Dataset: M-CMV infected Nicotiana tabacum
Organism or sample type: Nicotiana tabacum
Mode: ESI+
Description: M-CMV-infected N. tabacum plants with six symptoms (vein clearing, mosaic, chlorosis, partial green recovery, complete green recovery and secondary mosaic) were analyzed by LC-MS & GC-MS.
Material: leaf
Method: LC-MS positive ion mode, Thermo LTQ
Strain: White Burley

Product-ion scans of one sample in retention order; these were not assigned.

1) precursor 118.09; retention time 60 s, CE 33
mz <- c(71.86, 98.93, 99.98, 100.99, 117.89)
intensity <- c(999, 13, 42, 17, 576)

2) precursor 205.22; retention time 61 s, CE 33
mz <- c(94.83, 108.95, 130.00, 135.11, 144.99, 148.85, 158.12, 169.06, 170.04, 174.09, 177.15, 186.14, 187.08, 188.13)
intensity <- c(16, 20, 101, 16, 29, 119, 12, 72, 278, 17, 18, 392, 999, 76)

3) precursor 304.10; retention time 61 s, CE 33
mz <- c(110.99, 130.08, 140.08, 199.07, 245.81, 256.86, 258.01, 260.08, 269.32, 285.25, 286.27, 286.98, 287.62)
intensity <- c(19, 70, 11, 259, 12, 13, 16, 11, 15, 44, 348, 999, 11)

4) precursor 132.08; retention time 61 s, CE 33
mz <- c(68.99, 85.07, 86.99, 112.99, 114.06, 114.94, 132.05)
intensity <- c(33, 10, 41, 7, 38, 5, 999)

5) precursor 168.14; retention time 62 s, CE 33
mz <- c(122.09, 149.95, 150.96)
intensity <- c(12, 999, 10)

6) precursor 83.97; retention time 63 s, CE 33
mz <- c(82.98, 83.91)
intensity <- c(25, 999)

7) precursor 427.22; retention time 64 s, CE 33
mz <- c(130.06, 132.00, 149.04)
intensity <- c(159, 115, 999)

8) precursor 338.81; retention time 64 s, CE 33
mz <- c(123.98, 153.01, 170.06)
intensity <- c(70, 52, 999)

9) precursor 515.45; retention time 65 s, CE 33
mz <- c(258.14, 284.15, 295.18, 341.27, 342.27, 432.22, 433.37, 458.40, 459.36, 469.33, 472.27, 473.33, 484.36, 497.39)
intensity <- c(70, 163, 118, 789, 132, 556, 133, 999, 236, 168, 337, 86, 81, 230)

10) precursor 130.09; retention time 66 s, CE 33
mz <- c(69.96, 83.91, 85.01, 100.91, 110.90, 111.94, 112.89, 130.04)
intensity <- c(11, 999, 17, 10, 57, 50, 13, 915)

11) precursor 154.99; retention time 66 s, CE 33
mz <- c(107.03, 107.99, 109.02, 135.96, 136.94, 138.02)
intensity <- c(82, 302, 238, 77, 999, 759)

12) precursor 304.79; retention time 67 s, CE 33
mz <- c(106.89, 135.94, 153.01, 286.36, 287.22, 287.93)
intensity <- c(23, 86, 999, 25, 17, 11)

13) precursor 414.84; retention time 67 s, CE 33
mz <- c(228.10, 245.08, 246.04, 263.08, 296.40, 297.20, 356.28, 370.44)
intensity <- c(22, 27, 12, 999, 15, 23, 20, 10)

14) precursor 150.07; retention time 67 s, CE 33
mz <- c(103.90, 132.86, 150.05)
intensity <- c(316, 999, 10)

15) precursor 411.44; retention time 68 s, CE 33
mz <- c(292.29, 295.24, 296.28, 323.21, 324.29, 328.26, 329.36, 342.44, 354.35, 355.38, 368.35, 369.31, 380.30, 381.33)
intensity <- c(45, 999, 170, 132, 26, 225, 37, 47, 738, 183, 264, 69, 268, 64)

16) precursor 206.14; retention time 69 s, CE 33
mz <- c(84.05, 148.87, 160.02, 164.56, 169.25, 170.03, 176.32, 177.67, 184.66, 187.09, 188.01, 188.92, 190.78, 197.71)
intensity <- c(47, 49, 19, 29, 23, 98, 17, 62, 27, 292, 305, 32, 101, 999)

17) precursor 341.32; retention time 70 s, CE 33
mz <- c(240.12, 258.19, 259.19, 266.25, 272.24, 284.09, 285.24, 295.22, 296.19, 297.35, 298.27, 299.31, 310.27, 311.34)
intensity <- c(22, 379, 54, 25, 48, 999, 184, 81, 21, 91, 212, 41, 110, 23)

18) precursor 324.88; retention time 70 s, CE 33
mz <- c(111.86, 162.05, 163.25, 192.18, 242.51, 277.87, 280.24, 288.64, 292.09, 295.92, 306.18, 307.30, 308.37, 316.71)
intensity <- c(116, 83, 999, 74, 65, 83, 56, 99, 75, 65, 182, 361, 84, 79)

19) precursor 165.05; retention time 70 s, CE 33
mz <- c(83.88, 84.93, 93.96, 95.02, 105.90, 106.89, 108.00, 120.02, 121.01, 130.13, 130.99, 132.06, 133.06, 134.02)
intensity <- c(59, 62, 13, 18, 205, 450, 19, 28, 97, 17, 114, 172, 999, 56)

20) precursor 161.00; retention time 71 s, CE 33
mz <- c(99.98, 104.98, 114.90, 117.04, 119.20, 131.86, 141.97, 159.39, 161.10)
intensity <- c(17, 6, 6, 8, 20, 10, 15, 21, 999)

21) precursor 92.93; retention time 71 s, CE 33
mz <- c(75.04, 91.17, 92.84)
intensity <- c(97, 55, 999)

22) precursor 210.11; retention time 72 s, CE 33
mz <- c(175.05, 192.86)
intensity <- c(57, 999)

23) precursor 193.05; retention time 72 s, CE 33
mz <- c(146.92, 174.89)
intensity <- c(63, 999)

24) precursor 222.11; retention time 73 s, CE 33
mz <- c(112.88, 168.92, 185.81, 186.88, 204.06, 204.99)
intensity <- c(95, 94, 38, 999, 88, 155)

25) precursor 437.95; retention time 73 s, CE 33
mz <- c(348.06, 393.99)
intensity <- c(14, 999)

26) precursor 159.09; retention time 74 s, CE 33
mz <- c(118.06, 129.94, 132.03, 139.87, 140.93, 141.93, 143.98, 159.06)
intensity <- c(31, 6, 19, 23, 10, 6, 11, 999)

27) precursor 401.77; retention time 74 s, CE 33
mz <- c(162.94, 205.02, 210.09, 238.28, 305.89, 345.32, 346.42, 356.22, 356.91, 364.81, 366.29, 383.74, 384.86, 392.36)
intensity <- c(256, 999, 446, 217, 308, 302, 228, 190, 205, 225, 256, 176, 662, 270)

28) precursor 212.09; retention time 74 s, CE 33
mz <- c(176.01, 176.96, 193.10, 193.84, 194.85)
intensity <- c(62, 12, 136, 999, 251)

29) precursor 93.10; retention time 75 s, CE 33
mz <- c(56.52, 60.00, 73.88, 74.86, 92.86)
intensity <- c(15, 8, 9, 172, 999)

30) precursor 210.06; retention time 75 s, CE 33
mz <- c(175.05, 192.90)
intensity <- c(59, 999)
